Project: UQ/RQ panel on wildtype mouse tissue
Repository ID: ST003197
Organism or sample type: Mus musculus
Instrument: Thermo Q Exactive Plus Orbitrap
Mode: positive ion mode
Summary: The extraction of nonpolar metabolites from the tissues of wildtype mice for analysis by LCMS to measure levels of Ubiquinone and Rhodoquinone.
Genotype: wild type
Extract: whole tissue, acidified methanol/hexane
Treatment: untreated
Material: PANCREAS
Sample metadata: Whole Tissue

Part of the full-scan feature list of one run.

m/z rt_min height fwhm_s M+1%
900.542 10.33 1.6e4 2 -
882.485 10.34 2.4e4 2 -
863.557 10.35 2.2e4 2 -
862.546 10.35 2.4e4 7 -
737.545 10.35 1.7e4 2 -
766.828 10.35 2.2e4 2 -
863.571 10.36 2.4e4 2 -
880.591 10.36 1.8e4 1 -
802.469 10.36 2.6e4 3 -
907.522 10.36 2.5e4 5 -
800.658 10.36 1.6e4 6 -
630.545 10.37 2.4e4 7 -
778.586 10.37 2.6e4 2 -
844.612 10.37 1.8e4 1 -
863.569 10.37 2.7e4 3 -
851.489 10.37 1.5e4 5 -
698.508 10.38 3.0e4 9 -
849.468 10.38 1.7e4 5 -
802.451 10.38 2.3e4 1 -
882.499 10.38 1.7e4 1 -
822.597 10.38 1.6e4 4 -
907.512 10.38 2.4e4 1 -
828.524 10.39 2.9e4 1 -
737.545 10.39 1.8e4 1 -
816.535 10.39 3.1e4 22 -
798.599 10.39 2.9e4 1 -
928.580 10.39 1.5e4 6 -
926.519 10.40 2.2e4 7 -
844.604 10.40 1.6e4 2 -
755.572 10.40 1.5e4 12 -
866.464 10.40 1.9e4 14 -
874.494 10.40 1.7e4 3 -
844.463 10.40 1.7e4 5 -
766.770 10.40 1.5e4 2 -
884.522 10.40 2.5e4 13 -
882.481 10.41 2.7e4 3 -
815.541 10.41 2.4e4 2 -
891.630 10.41 2.0e4 17 -
874.484 10.41 2.3e4 5 -
881.492 10.41 2.2e4 2 -
766.305 10.41 1.6e4 2 -
900.538 10.41 1.6e4 2 -
802.461 10.42 2.8e4 4 -
851.495 10.42 1.8e4 2 -
778.579 10.42 3.6e4 2 -
875.489 10.42 1.6e4 7 -
608.512 10.42 2.7e4 31 -
863.560 10.42 2.6e4 2 -
880.593 10.42 1.8e4 1 -
828.511 10.43 2.2e4 2 -
844.466 10.43 1.7e4 5 -
883.515 10.43 2.9e4 5 -
846.466 10.43 1.6e4 12 -
890.632 10.43 3.2e4 2 -
881.503 10.43 2.3e4 5 -
828.530 10.44 2.2e4 1 -
820.457 10.44 1.7e4 4 -
798.585 10.44 1.9e4 1 -
800.658 10.44 1.6e4 8 73
849.469 10.44 1.5e4 3 -
850.475 10.44 3.0e4 18 -
882.488 10.44 2.9e4 7 -
848.444 10.44 2.4e4 3 -
881.493 10.44 2.3e4 2 -
939.469 10.44 1.9e4 7 64
880.610 10.45 2.4e4 4 -
844.607 10.45 1.7e4 2 -
892.657 10.45 1.8e4 1 -
825.470 10.45 1.6e4 3 -
680.481 10.45 1.6e4 15 -
824.605 10.45 1.6e4 3 -
817.651 10.45 4.1e4 2 -
798.555 10.45 1.6e4 1 -
926.516 10.46 1.7e4 6 -
851.492 10.46 1.8e4 3 -
943.482 10.46 1.7e4 11 -
864.445 10.46 1.6e4 5 -
923.493 10.46 1.6e4 3 -
817.675 10.46 4.6e4 3 -
862.555 10.46 2.3e4 3 -
892.649 10.46 1.5e4 3 -
858.515 10.46 4.0e4 19 -
883.524 10.46 2.1e4 2 -
856.441 10.47 1.9e4 5 -
840.439 10.47 2.3e4 30 -
630.550 10.47 1.9e4 2 -
803.463 10.47 1.8e4 3 -
879.572 10.47 1.8e4 14 -
928.583 10.47 1.5e4 2 -
815.553 10.48 2.3e4 4 -
881.507 10.48 2.0e4 2 -
994.496 10.48 1.5e4 3 -
866.447 10.48 2.7e4 10 -
828.520 10.48 2.4e4 3 -
867.478 10.48 1.7e4 2 -
705.581 10.49 3.1e4 48 -
820.442 10.49 1.9e4 3 -
710.516 10.50 2.5e4 2 -
737.545 10.50 2.0e4 14 -
798.582 10.50 1.9e4 3 -
849.475 10.50 1.5e4 1 -
862.544 10.50 2.4e4 9 -
817.651 10.50 4.4e4 2 -
881.502 10.50 2.3e4 2 -
865.582 10.50 1.7e4 3 -
907.522 10.51 3.1e4 9 -
883.520 10.51 2.6e4 5 -
630.543 10.51 2.4e4 5 -
880.612 10.52 2.4e4 2 -
828.513 10.52 2.5e4 2 -
798.584 10.52 1.8e4 2 -
824.607 10.52 1.6e4 3 -
900.543 10.53 1.6e4 2 -
879.571 10.53 1.7e4 2 -
800.666 10.53 1.6e4 2 -
830.553 10.53 1.6e4 6 -
766.828 10.53 2.4e4 18 -
822.456 10.53 1.6e4 2 -
851.486 10.54 1.6e4 6 -
882.481 10.54 2.4e4 3 -
779.555 10.54 2.2e4 7 -
992.491 10.54 1.6e4 3 -
766.770 10.54 1.6e4 9 -
737.539 10.54 1.7e4 1 -
884.525 10.55 2.2e4 14 -
828.530 10.55 2.1e4 1 -
798.599 10.55 1.9e4 1 -
939.468 10.55 1.6e4 2 -
862.556 10.56 2.8e4 2 -
820.594 10.56 1.5e4 5 -
874.484 10.56 1.9e4 3 -
706.536 10.57 4.1e4 57 -
858.512 10.57 3.4e4 2 -
890.634 10.57 2.6e4 4 -
828.507 10.57 2.4e4 1 -
880.595 10.57 1.9e4 1 -
797.578 10.57 2.8e4 1 -
881.493 10.57 2.3e4 1 -
766.306 10.57 2.0e4 16 -
880.610 10.57 2.2e4 1 -
630.549 10.57 2.0e4 1 -
828.520 10.58 2.8e4 1 -
928.582 10.58 1.7e4 3 -
766.249 10.58 2.6e4 46 -
779.557 10.58 2.3e4 1 -
822.595 10.59 1.7e4 8 -
824.606 10.59 1.7e4 5 -
857.516 10.59 1.5e4 2 -
907.520 10.59 3.0e4 7 -
882.485 10.59 2.7e4 6 -
880.595 10.59 1.7e4 1 -
883.510 10.59 2.4e4 1 -
773.597 10.60 4.4e4 58 -
819.592 10.60 3.1e4 29 -
931.523 10.60 2.0e4 5 -
926.517 10.60 1.9e4 6 -
797.583 10.61 2.9e4 1 -
881.500 10.61 2.3e4 3 -
880.593 10.61 1.7e4 1 -
844.602 10.61 1.6e4 2 -
819.597 10.62 2.7e4 3 -
883.506 10.63 2.6e4 1 -
880.609 10.63 2.6e4 1 -
890.610 10.63 2.5e4 1 -
779.565 10.63 2.5e4 3 -
846.615 10.63 1.7e4 6 -
797.593 10.64 3.4e4 17 63
850.493 10.64 2.2e4 1 70
829.528 10.64 1.6e4 4 -
883.515 10.64 2.6e4 17 -
737.537 10.65 1.8e4 1 -
882.502 10.65 1.7e4 2 -
858.509 10.65 3.7e4 18 -
624.506 10.65 2.9e4 13 -
815.538 10.65 2.4e4 3 -
880.613 10.65 2.2e4 1 -
707.542 10.65 1.8e4 13 -
779.565 10.66 2.9e4 3 -
911.560 10.66 2.9e4 4 -
839.547 10.66 2.6e4 2 -
880.592 10.67 1.7e4 1 -
874.498 10.68 1.8e4 10 -
830.553 10.68 1.5e4 4 -
907.535 10.68 2.4e4 1 -
824.465 10.68 2.2e4 17 -
844.606 10.68 1.5e4 2 -
882.502 10.68 1.7e4 1 -
826.481 10.68 1.5e4 3 -
850.471 10.68 2.8e4 3 -
880.611 10.68 2.4e4 1 -
928.599 10.69 1.9e4 1 -
863.567 10.69 2.7e4 16 -
890.632 10.69 2.4e4 1 -
839.553 10.69 2.7e4 10 -
907.524 10.70 3.0e4 10 -
665.466 10.70 1.5e4 12 -
882.484 10.71 2.8e4 2 -
766.828 10.71 2.1e4 11 -
824.604 10.71 1.6e4 6 -
884.516 10.71 1.9e4 2 -
